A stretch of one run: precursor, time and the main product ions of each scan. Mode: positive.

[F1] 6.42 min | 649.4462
DOMINANT (above 50% of base peak): 649.449
MINOR (5-20%): 321.172 606.880 646.379 147.122 573.696 576.804 317.140 578.899 447.519

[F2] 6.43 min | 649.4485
DOMINANT (above 50% of base peak): 649.445
MINOR (5-20%): 460.044 236.986 366.143 479.045 197.077 170.093 353.182 284.885 377.120

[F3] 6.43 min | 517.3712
DOMINANT (above 50% of base peak): 517.371
MAJOR (20-50%): 239.915 285.285
MINOR (5-20%): 178.900 195.101 279.861 276.131 236.943 371.143 350.185

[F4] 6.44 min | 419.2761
DOMINANT (above 50% of base peak): 419.281
MAJOR (20-50%): 251.021 288.132 417.286 146.977 392.152
MINOR (5-20%): 187.954 296.048

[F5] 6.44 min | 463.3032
DOMINANT (above 50% of base peak): 463.300 419.187 277.008
MAJOR (20-50%): 278.133 437.188 298.044 443.361 145.101 245.078 297.038

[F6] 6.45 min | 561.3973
DOMINANT (above 50% of base peak): 561.399
MINOR (5-20%): 282.304 372.097 559.361 129.057 544.632 519.384 351.098 518.110 344.978

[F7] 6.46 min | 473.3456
DOMINANT (above 50% of base peak): 473.347
MAJOR (20-50%): 256.889 135.003
MINOR (5-20%): 470.242 129.990 312.292 423.166 305.140 218.076 400.357

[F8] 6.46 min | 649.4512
DOMINANT (above 50% of base peak): 649.455
MAJOR (20-50%): 220.968 472.766 510.073 647.402 391.671 105.069 371.153 539.058
MINOR (5-20%): 572.786

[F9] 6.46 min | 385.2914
DOMINANT (above 50% of base peak): 385.294
MINOR (5-20%): 324.336 310.809 319.348 146.910 149.086 110.060 242.955 304.185 277.293

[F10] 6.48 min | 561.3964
DOMINANT (above 50% of base peak): 561.398
MINOR (5-20%): 293.168
TRACE (below 5%): 158.011 234.117 394.295 288.920 371.159 493.028 118.070 349.075

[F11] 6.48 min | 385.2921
DOMINANT (above 50% of base peak): 385.292
MAJOR (20-50%): 285.180
MINOR (5-20%): 202.858 217.106 215.789 310.100 105.071 117.071 283.268
TRACE (below 5%): 382.177

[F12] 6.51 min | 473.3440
DOMINANT (above 50% of base peak): 473.346
MINOR (5-20%): 339.166 316.774 386.203 356.161 208.955 246.188 471.279 176.874 417.323

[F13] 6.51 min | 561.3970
DOMINANT (above 50% of base peak): 561.394
MAJOR (20-50%): 283.237 303.144 287.150 171.075 280.994 135.002 154.083 259.935 416.949

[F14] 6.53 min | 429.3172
DOMINANT (above 50% of base peak): 429.319
MINOR (5-20%): 304.793 311.288 170.968 312.295 301.131 371.167 143.168 165.865 243.259

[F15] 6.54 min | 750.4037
DOMINANT (above 50% of base peak): 711.388 709.373 653.331 710.373 489.178
MAJOR (20-50%): 327.134 712.399 505.892 304.973 507.151

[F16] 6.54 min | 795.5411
DOMINANT (above 50% of base peak): 795.544
MINOR (5-20%): 268.975 309.130 484.116 458.849 371.149 594.786 132.987 372.850 343.121

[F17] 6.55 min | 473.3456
DOMINANT (above 50% of base peak): 473.346
MAJOR (20-50%): 433.135
MINOR (5-20%): 135.046 386.219 372.212 403.182 189.096 403.365 249.221 121.065

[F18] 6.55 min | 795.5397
DOMINANT (above 50% of base peak): 795.543
MINOR (5-20%): 519.307 332.927 111.001 506.358 430.815 129.999 262.918 469.065 372.162

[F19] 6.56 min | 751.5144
DOMINANT (above 50% of base peak): 751.520
MAJOR (20-50%): 709.387 711.371
MINOR (5-20%): 710.385 712.398 349.139 135.005 154.093 331.146 380.731

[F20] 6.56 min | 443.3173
DOMINANT (above 50% of base peak): 405.210 294.833 311.297 295.955 153.091 229.201 383.147 278.162 194.107 201.248

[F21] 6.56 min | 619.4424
DOMINANT (above 50% of base peak): 245.103 260.006 279.109 311.143 337.343 128.953 418.796 421.865 535.174 537.276

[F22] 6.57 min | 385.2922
DOMINANT (above 50% of base peak): 385.291
MINOR (5-20%): 222.905 161.131 214.091 184.067 132.050 235.090 147.110 320.748 119.063

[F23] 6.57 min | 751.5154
DOMINANT (above 50% of base peak): 751.522
MINOR (5-20%): 710.374 709.371 693.374 695.336
TRACE (below 5%): 402.208 694.350 711.383 207.064 641.260

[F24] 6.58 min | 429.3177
DOMINANT (above 50% of base peak): 429.322 311.300
MAJOR (20-50%): 259.964 131.089 332.713 295.891 331.324 275.867 349.411 371.173

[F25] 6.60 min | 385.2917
DOMINANT (above 50% of base peak): 385.289
MAJOR (20-50%): 298.196 151.039 169.118 324.322 181.044 128.093 337.724
MINOR (5-20%): 184.894 229.759

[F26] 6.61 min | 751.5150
DOMINANT (above 50% of base peak): 711.383 709.375
MAJOR (20-50%): 751.519 712.384 693.356 713.380 710.383 576.627 578.637
MINOR (5-20%): 132.994

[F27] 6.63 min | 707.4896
DOMINANT (above 50% of base peak): 707.494
MAJOR (20-50%): 520.252 705.327
MINOR (5-20%): 276.122 446.859 307.953 457.835 246.867 158.968 371.162

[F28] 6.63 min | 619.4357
DOMINANT (above 50% of base peak): 619.440
TRACE (below 5%): 339.915 292.902 307.161 576.456 591.500 356.906 390.310 376.256 404.714

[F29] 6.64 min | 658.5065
DOMINANT (above 50% of base peak): 468.854 135.012 149.065 587.591 376.248 395.910 391.179 450.869 305.238 353.856

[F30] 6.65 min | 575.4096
DOMINANT (above 50% of base peak): 575.413
MINOR (5-20%): 371.163 286.123 155.055 543.485 553.353 462.292 331.770 572.696 313.309

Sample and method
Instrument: maXis
Method: Bruker maXis qTOF, positive ESI, C18 reversed phase LC-MS/MS
Run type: standard
Material: natural product library compound MLS000736760
Dataset: NIH Natural Products Library
